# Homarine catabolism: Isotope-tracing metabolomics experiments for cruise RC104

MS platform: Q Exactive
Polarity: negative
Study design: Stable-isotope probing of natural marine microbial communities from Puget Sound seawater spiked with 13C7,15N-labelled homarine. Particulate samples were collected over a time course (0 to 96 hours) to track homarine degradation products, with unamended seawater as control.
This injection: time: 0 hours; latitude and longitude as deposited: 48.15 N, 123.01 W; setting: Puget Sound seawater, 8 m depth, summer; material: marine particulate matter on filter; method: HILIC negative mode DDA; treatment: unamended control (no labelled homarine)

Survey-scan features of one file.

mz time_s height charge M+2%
61.0167 1443 2.0e5 - -
116.0241 1444 2.3e5 - -
61.0007 1444 2.1e5 - -
122.0235 1444 1.1e5 - -
74.0234 1445 9.1e5 - -
100.0390 1446 3.1e5 - -
61.0005 1448 2.7e5 - -
162.0298 1452 1.6e5 - -
61.0168 1457 1.9e5 - -
61.1150 1457 1.4e5 - -
74.0234 1460 1.1e6 - -
131.0351 1460 3.0e5 - -
116.0241 1460 2.7e5 - -
61.0167 1462 2.1e5 - -
83.9928 1465 1.4e5 - -
61.0007 1467 1.9e5 - -
100.0027 1468 4.8e5 - -
131.0351 1468 2.7e5 - -
128.0340 1468 2.0e5 - -
61.1149 1471 1.7e5 - -
61.0167 1472 2.1e5 - -
106.0158 1472 1.0e5 - -
131.0351 1475 3.2e5 - -
106.0158 1475 9.9e4 - -
153.0295 1476 2.7e5 - -
143.0450 1479 2.5e5 - -
61.0167 1481 3.5e5 - -
176.0456 1481 2.2e5 - -
61.1151 1481 1.6e5 - -
139.0137 1485 1.9e5 - -
162.0298 1485 1.8e5 - -
61.0166 1485 1.1e5 - -
123.0187 1488 7.0e5 - -
135.0188 1488 3.8e5 - -
61.0167 1489 3.6e5 - -
230.9236 1491 8.7e4 - -
61.0005 1493 3.5e5 - -
62.9960 1494 3.3e6 - -
176.0455 1494 3.3e5 - -
